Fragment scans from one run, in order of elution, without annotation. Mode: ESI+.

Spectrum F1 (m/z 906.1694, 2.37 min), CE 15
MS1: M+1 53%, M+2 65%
Mass Int.
355.037 100
340.986 86
429.047 76
221.063 49
906.178 34
266.974 30
356.036 29
281.024 26
430.046 22
342.983 14
207.011 13
866.239 12
400.947 11
341.982 10
324.958 10
147.050 9
503.055 9
339.926 9
431.045 9
835.549 9
222.064 9
283.019 8
325.327 8
777.797 8
846.602 7
846.325 7
259.001 7
208.016 7
343.993 7
518.161 7
760.903 7
519.300 6
395.729 6
490.094 6
340.925 6
73.041 6

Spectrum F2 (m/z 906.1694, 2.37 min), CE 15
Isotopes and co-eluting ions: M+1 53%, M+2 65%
Mass Int.
340.982 100
906.175 86
429.047 85
355.035 82
281.021 73
221.064 56
356.038 45
430.048 40
503.652 19
414.995 18
266.970 17
295.078 17
326.934 16
430.039 14
415.997 13
282.022 11
732.083 11
611.144 11
400.948 10
73.040 10
356.030 10
147.054 10
207.009 10
896.591 10
357.035 9
503.068 9
431.051 9
225.026 9
431.039 9
536.154 9
884.506 8
332.043 8
649.058 8
416.005 8
358.988 8
267.969 7

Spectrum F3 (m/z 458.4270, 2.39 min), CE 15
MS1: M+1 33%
Mass Int.
458.427 100
366.373 40
212.218 16
367.376 12
56.895 4
213.215 3
319.007 3
89.051 2
278.210 2
335.305 2
328.087 2
329.963 2
368.202 2
253.161 2
446.665 1
347.131 1
163.929 1
198.195 1
58.060 1
240.246 1
365.427 1
353.292 1
414.100 1
448.006 1
383.176 1
403.073 1
298.271 1
313.741 1
427.080 1
429.060 1
121.954 1
223.228 1
213.223 1
381.130 1
262.221 1
280.233 1

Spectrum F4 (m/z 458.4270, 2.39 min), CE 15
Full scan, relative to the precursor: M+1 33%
Mass Int.
458.427 100
366.373 48
367.373 12
212.217 10
213.220 8
212.221 5
367.383 5
198.203 4
91.046 4
232.901 2
92.049 2
307.056 2
290.258 2
296.908 2
192.781 2
453.221 1
367.113 1
58.059 1
269.282 1
366.443 1
326.921 1
171.122 1
366.414 1
377.329 1
215.097 1
379.127 1
185.189 1
367.212 1
425.119 1
166.057 1
214.222 1
263.866 1
346.685 1
372.392 1
429.052 1
157.816 1

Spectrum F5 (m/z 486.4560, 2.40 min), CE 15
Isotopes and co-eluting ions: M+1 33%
Mass Int.
486.457 100
394.402 25
212.215 14
395.407 11
240.243 7
226.234 7
394.392 5
240.249 5
58.060 4
241.251 4
395.396 4
213.217 4
91.046 4
200.208 3
365.108 3
395.418 3
112.884 3
309.750 3
213.223 2
198.204 2
266.760 2
241.243 2
257.812 2
365.004 2
400.939 2
372.956 2
316.840 2
250.121 1
366.652 1
114.883 1
316.283 1
452.093 1

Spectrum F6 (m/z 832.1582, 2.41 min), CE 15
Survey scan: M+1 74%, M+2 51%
Mass Int.
355.035 100
281.024 78
221.064 57
266.972 39
282.024 26
222.063 24
356.036 23
207.013 23
73.040 21
357.042 19
340.985 17
326.934 17
400.941 16
504.058 15
832.146 14
147.055 14
401.934 11
429.048 10
696.817 10
357.030 10
223.063 10
129.975 10
147.049 10
341.987 10
233.005 9
267.973 9
640.289 9
503.053 8
326.095 8
327.935 8
414.346 8
340.991 8
241.079 8
77.005 7
430.046 7
681.558 7

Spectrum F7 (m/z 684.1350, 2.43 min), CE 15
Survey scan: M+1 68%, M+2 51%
Mass Int.
340.985 100
429.049 68
207.012 39
221.064 39
355.033 34
430.046 24
341.989 22
341.980 20
355.041 20
147.052 20
281.026 18
431.044 18
684.132 18
221.059 16
400.946 16
73.040 15
342.981 14
266.974 11
356.038 10
222.061 9
343.982 7
223.042 6
324.956 6
282.023 6
112.885 6
564.029 6
356.025 6
266.967 6
209.990 5
459.927 5
408.836 5
357.038 5
325.958 5
149.028 5
342.990 5
327.753 5

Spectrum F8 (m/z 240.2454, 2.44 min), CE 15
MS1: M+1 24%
Mass Int.
240.247 100
98.968 15
60.930 7
89.907 7
168.904 6
109.943 5
128.094 5
213.014 5
174.062 4
205.948 4
195.098 4
218.880 4
193.047 3
113.141 3
144.188 3
201.061 3
50.981 3
153.947 3
155.013 3
53.027 2
138.177 2
140.947 2
183.150 2
184.015 2
101.909 2
218.963 2
99.853 2
124.997 2

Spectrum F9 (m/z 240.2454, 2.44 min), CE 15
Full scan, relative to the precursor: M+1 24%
Mass Int.
240.245 100
174.871 10
84.071 10
98.966 8
212.193 6
159.080 6
95.077 6
118.042 6
238.228 6
184.188 5
187.067 4
155.963 4
171.016 4
183.072 4

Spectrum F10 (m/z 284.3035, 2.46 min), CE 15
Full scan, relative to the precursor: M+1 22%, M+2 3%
Mass Int.
284.301 100
170.133 13
167.079 12
237.798 10
238.809 10
217.029 9
229.072 9
166.059 9
54.040 8
229.008 7
237.144 6
250.949 6
192.825 6
62.040 6
223.792 6
281.056 6
186.953 6
221.221 6
83.876 5
87.043 5
201.093 5
74.087 5
159.812 5
225.946 4

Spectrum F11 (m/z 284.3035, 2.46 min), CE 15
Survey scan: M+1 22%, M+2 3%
Mass Int.
284.304 100
77.994 15
220.935 9
161.105 9
50.976 7
132.044 7
216.102 7
98.138 7
184.017 7
197.019 5
214.019 5
242.054 4
266.101 4
110.060 4
87.990 3
165.880 3
177.098 3

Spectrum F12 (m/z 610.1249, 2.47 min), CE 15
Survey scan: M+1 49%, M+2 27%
Mass Int.
355.037 100
281.024 51
356.036 43
266.972 42
147.051 32
357.034 25
400.947 22
221.062 21
414.999 17
610.127 15
282.021 15
267.971 15
283.023 11
73.041 10
221.069 10
179.871 9
207.013 9
350.385 8
461.305 8
326.934 7
268.973 7
328.920 7
266.982 7
401.947 7
222.065 6
274.764 6
336.704 6
332.854 6
225.019 6
488.508 5
466.344 5
127.068 5
337.054 5
375.034 5
192.817 4
284.029 4

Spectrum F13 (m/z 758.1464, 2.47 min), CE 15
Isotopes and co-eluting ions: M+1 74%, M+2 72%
Mass Int.
281.024 100
340.984 57
758.144 28
429.048 28
282.022 24
221.064 22
414.996 22
147.052 18
503.059 16
282.028 16
266.974 16
326.934 15
283.022 14
207.012 13
341.983 13
73.040 12
342.978 8
221.058 8
341.992 8
208.014 7
557.237 7
504.054 7
505.063 6
355.040 6
355.032 6
222.060 5
431.045 5
171.121 5
328.931 5
342.989 4
483.321 4
325.953 4
445.073 4
264.994 4
356.031 4
398.964 3

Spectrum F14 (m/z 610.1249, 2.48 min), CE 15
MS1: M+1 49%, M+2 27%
Mass Int.
355.035 100
266.973 62
281.024 59
221.063 54
356.036 39
400.946 22
73.041 16
268.974 14
357.030 13
326.936 13
327.931 11
148.053 10
282.022 10
414.999 9
610.121 9
250.942 9
402.940 8
266.000 8
223.059 7
326.973 7
553.317 6
268.968 6
209.007 6
267.962 6
198.125 5
264.996 5
537.487 5
223.068 5
406.665 5
95.075 5
287.976 5
147.049 5
205.035 5
252.940 4
401.940 4
572.427 4

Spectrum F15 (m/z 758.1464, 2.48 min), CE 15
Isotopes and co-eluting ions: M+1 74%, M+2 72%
Mass Int.
281.023 100
282.025 39
340.985 33
758.146 30
207.013 24
221.062 23
147.052 23
355.033 21
429.048 16
414.996 13
341.987 12
326.936 12
73.041 11
356.040 9
266.971 9
503.053 8
342.981 8
431.042 7
357.032 7
264.993 6
503.064 5
503.074 5
416.001 5
505.053 5
508.651 5
506.066 4
222.061 4
222.067 4
461.917 4
283.027 4
732.432 4
328.934 4
428.526 4
253.973 4
656.009 4
415.007 3

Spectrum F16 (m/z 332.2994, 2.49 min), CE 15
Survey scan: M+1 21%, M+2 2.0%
Mass Int.
332.299 100
240.246 48
91.046 19
241.249 9
92.049 1
58.060 1
242.253 1

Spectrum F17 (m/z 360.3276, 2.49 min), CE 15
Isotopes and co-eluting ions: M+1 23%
Mass Int.
360.327 100
268.274 45
91.045 16
269.281 6
269.275 4
253.885 1
268.248 1
312.772 1
92.048 1

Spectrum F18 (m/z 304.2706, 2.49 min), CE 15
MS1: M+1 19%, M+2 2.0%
Mass Int.
304.270 100
212.217 52
91.046 34
213.220 11
58.060 2
82.058 1
197.043 1
92.049 1
259.867 1
176.124 1
289.089 1
239.003 1
107.039 1
127.008 1
79.029 1
250.951 1
188.093 1
160.034 1
258.051 1

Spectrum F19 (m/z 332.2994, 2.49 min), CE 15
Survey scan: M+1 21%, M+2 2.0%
Mass Int.
332.299 100
240.245 51
91.045 22
241.249 9
92.049 1
242.250 1

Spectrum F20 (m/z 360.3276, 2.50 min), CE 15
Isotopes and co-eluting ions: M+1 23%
Mass Int.
360.327 100
268.274 43
91.046 16
269.275 9
270.281 2
269.285 1
271.284 1
343.778 1
333.052 1

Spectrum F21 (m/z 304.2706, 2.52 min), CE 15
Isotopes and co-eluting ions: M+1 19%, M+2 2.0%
Mass Int.
304.270 100
212.217 79
91.046 46
213.222 17
92.049 4
149.092 3
112.887 2
105.060 2
165.109 2
247.022 2
130.987 2
204.123 2
222.267 1
58.058 1
264.992 1
282.151 1
178.945 1
302.242 1
202.984 1
134.085 1
222.083 1
248.965 1
189.072 1
248.112 1
268.973 1

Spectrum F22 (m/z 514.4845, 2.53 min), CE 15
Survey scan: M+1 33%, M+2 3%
Mass Int.
514.484 100
422.430 51
423.434 20
240.246 12
241.247 6
91.046 6
478.115 3
223.880 3
226.229 3
268.272 2
423.318 2
424.437 2
269.275 2
324.334 2
162.855 2
242.248 2
423.379 2
424.446 1
324.287 1
471.313 1
155.846 1
212.133 1
416.710 1
343.117 1
486.332 1
210.006 1
113.019 1
353.760 1
425.444 1
441.756 1
444.294 1
479.148 1
227.231 1
247.075 1
387.901 1
65.031 1

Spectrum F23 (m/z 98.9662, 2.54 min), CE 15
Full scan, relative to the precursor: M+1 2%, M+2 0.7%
Mass Int.
62.444 100

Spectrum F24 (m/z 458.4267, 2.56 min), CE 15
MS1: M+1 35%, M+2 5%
Mass Int.
458.428 100
366.373 86
212.218 42
367.376 20
213.220 9
105.139 5
421.193 4
91.047 4
241.967 4
351.655 3
349.388 3
155.179 3
316.736 3
82.083 3
198.207 3
71.958 3
210.203 3
290.250 3
309.719 2
272.131 2
284.170 2
90.037 2
184.020 2
366.740 2
373.459 2
292.031 2
347.245 2
328.366 2
50.034 2
272.090 2
205.032 2
236.134 2
121.976 2
168.908 2
82.933 2
178.016 1

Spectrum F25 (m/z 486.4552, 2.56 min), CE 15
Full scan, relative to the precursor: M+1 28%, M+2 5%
Mass Int.
486.456 100
394.405 29
212.217 12
395.410 9
240.247 9
395.402 6
240.239 4
383.125 3
385.857 3
396.402 3
482.805 2
386.269 2
250.859 2
323.922 2
358.930 2
319.289 2
369.218 2
330.804 1
396.410 1
91.046 1
387.100 1
438.450 1
448.775 1
131.023 1
233.906 1
377.317 1
385.087 1
125.028 1
341.161 1
288.095 1
342.717 1
401.953 1
219.827 1
366.082 1
395.708 1
119.020 1

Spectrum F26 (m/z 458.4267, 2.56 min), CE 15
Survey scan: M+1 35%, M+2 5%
Mass Int.
458.427 100
366.373 59
212.217 34
367.379 10
367.373 3
384.917 3
270.155 3
290.110 3
91.045 3
213.119 3
110.031 2
198.198 2
57.066 2
184.191 2
172.152 2
140.079 2
327.086 2
112.885 2
368.379 1
213.220 1
219.181 1
239.082 1
366.765 1
213.227 1
425.834 1
374.986 1
231.911 1
397.385 1
398.135 1
368.385 1
139.062 1
179.968 1
366.414 1
300.301 1
198.205 1
217.112 1

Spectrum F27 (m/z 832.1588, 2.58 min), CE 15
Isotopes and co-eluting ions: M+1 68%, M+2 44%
Mass Int.
355.036 100
281.026 53
221.063 41
356.037 41
832.159 22
282.028 21
340.982 14
223.060 14
414.997 9
222.061 9
326.938 8
429.053 8
357.036 8
357.396 8
207.013 8
341.988 7
266.967 7
222.068 7
266.976 7
147.049 6
340.992 6
342.979 5
825.189 5
275.784 5
579.075 5
509.495 5
357.026 5
504.058 5
527.707 5
814.641 5
265.996 5
402.944 4
233.972 4
417.009 4
519.565 4
80.892 4

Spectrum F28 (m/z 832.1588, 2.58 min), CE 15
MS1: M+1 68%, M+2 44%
Mass Int.
355.036 100
281.023 86
356.035 39
266.970 35
832.161 33
340.986 33
221.062 27
147.052 24
221.068 21
207.013 20
357.034 19
73.040 19
326.933 18
267.974 14
400.945 13
414.997 12
283.025 11
299.025 10
223.063 9
341.982 9
282.018 9
282.026 8
504.056 8
397.781 8
401.946 7
222.066 6
209.010 6
429.044 6
285.013 6
758.648 6
813.796 6
212.978 5
579.559 5
265.886 5
521.406 5
327.030 4

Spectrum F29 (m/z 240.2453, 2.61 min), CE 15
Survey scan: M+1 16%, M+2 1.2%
Mass Int.
240.246 100
133.893 10
56.051 10
135.070 9
216.760 8
133.125 7
236.091 6
198.112 5
59.996 5
200.172 5
119.006 5
125.948 4
142.042 4
51.032 4
107.115 4
157.130 4
158.963 4
236.886 3
88.067 3
208.953 3
226.098 3
61.999 3
65.914 3
66.010 3
105.947 3

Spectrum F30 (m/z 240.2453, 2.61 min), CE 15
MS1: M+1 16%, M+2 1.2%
Mass Int.
240.246 100
88.868 12
174.069 11
162.079 6
198.193 6
197.089 5
107.077 5
199.969 4
159.967 4

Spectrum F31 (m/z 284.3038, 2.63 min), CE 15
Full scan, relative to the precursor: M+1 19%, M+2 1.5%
Mass Int.
284.304 100
242.014 4
202.945 4
231.203 4
132.859 3
92.009 3
62.077 3
63.914 3
155.123 3
276.773 3
52.936 3
232.094 3
266.977 2
116.921 2
129.094 2
56.943 2
51.953 2
133.036 2
118.954 2
244.749 2
162.029 2
228.153 2
266.967 2
61.075 2
138.062 2
77.008 2
113.140 2
221.027 2
50.971 2
219.259 2
241.780 2
96.048 2
127.102 2
160.058 2
237.200 2
244.835 2

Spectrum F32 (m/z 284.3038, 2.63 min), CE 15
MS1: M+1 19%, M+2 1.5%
Mass Int.
284.304 100
240.066 4
81.061 3
160.961 3
182.139 3
258.099 2
116.919 2
246.084 2
59.991 2
186.960 2
268.276 2
63.970 2
188.826 2
80.041 1
165.016 1

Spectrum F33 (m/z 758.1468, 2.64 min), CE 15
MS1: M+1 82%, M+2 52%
Mass Int.
281.024 100
340.985 50
282.024 34
221.062 30
283.018 29
355.035 23
147.050 21
414.994 17
207.010 16
758.145 13
266.977 13
73.040 12
356.040 10
503.055 10
429.044 9
222.063 9
356.030 8
561.952 8
341.986 7
503.068 6
415.996 6
430.049 6
505.056 6
207.017 6
264.993 5
101.079 5
504.052 5
504.068 5
400.951 5
342.984 5
324.949 5
631.930 5
363.909 4
671.006 4
597.977 4
266.000 4

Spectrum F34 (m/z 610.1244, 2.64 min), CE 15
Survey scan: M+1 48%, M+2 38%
Mass Int.
355.037 100
266.973 57
281.025 42
221.063 34
357.033 20
267.975 18
400.945 18
356.034 17
147.052 16
73.040 15
372.246 15
268.967 11
282.021 9
267.969 8
535.115 6
358.036 6
359.033 6
357.045 6
545.724 5
93.062 5
325.955 5
265.995 5
402.943 5
384.908 4
314.887 4
520.559 4
264.995 4
326.934 4
432.867 4
223.051 4
283.017 4
375.815 4
496.837 4
327.273 4
610.117 4
603.944 3

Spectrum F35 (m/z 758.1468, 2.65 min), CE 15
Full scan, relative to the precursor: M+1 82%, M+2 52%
Mass Int.
281.024 100
340.985 44
221.063 38
758.150 33
355.034 25
429.047 25
282.026 24
326.933 24
414.993 22
341.984 20
222.065 18
147.055 18
503.054 18
207.011 16
431.044 15
283.021 14
266.971 12
328.927 11
342.982 10
415.996 9
148.054 9
327.933 9
432.044 8
147.049 8
430.046 7
505.055 7
208.011 6
369.720 6
73.042 6
356.034 6
283.026 6
149.030 6
267.971 6
563.026 5
268.978 5
326.948 5

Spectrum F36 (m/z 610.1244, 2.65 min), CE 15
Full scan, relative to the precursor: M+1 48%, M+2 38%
Mass Int.
355.035 100
221.064 49
356.038 40
266.977 35
266.970 32
281.024 30
267.973 23
400.947 20
268.971 19
147.051 19
610.121 12
402.948 12
415.992 12
224.062 9
73.039 9
401.946 8
357.031 8
264.997 8
208.011 7
453.421 7
112.885 7
222.067 7
414.988 6
282.036 6
250.939 5
223.060 5
282.022 4
317.067 4
265.993 4
222.060 4
282.715 4
413.277 4
99.088 4
324.944 4
245.899 4
593.488 4

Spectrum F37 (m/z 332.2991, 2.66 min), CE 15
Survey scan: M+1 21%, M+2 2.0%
Mass Int.
332.299 100
240.245 50
91.046 18
241.249 7
92.049 2
58.059 1
242.253 1

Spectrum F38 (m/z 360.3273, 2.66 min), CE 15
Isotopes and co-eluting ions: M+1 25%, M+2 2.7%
Mass Int.
360.328 100
268.273 39
91.046 15
269.277 6
283.790 1
357.971 1
92.049 1
319.711 1
196.832 1
91.092 1
268.956 1
153.078 1

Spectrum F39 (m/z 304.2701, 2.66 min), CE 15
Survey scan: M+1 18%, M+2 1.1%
Mass Int.
304.270 100
212.217 46
91.046 32
92.050 3
111.876 3
264.990 2
248.965 1
213.225 1
96.081 1
264.953 1
301.745 1
82.067 1
247.110 1
249.107 1
163.130 1
279.144 1
58.061 1
213.217 1
204.994 1
75.063 1
196.996 1
240.920 1
196.096 1
157.835 1
212.888 1
266.919 1
213.166 1
65.031 1
198.238 1
213.976 1
225.765 1

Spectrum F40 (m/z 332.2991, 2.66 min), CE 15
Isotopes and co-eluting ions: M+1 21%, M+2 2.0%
Mass Int.
332.299 100
240.245 49
91.046 21
241.249 9
92.049 1
58.060 1
65.033 1
242.253 1
119.075 1

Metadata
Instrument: Waters SYNAPT G2-S
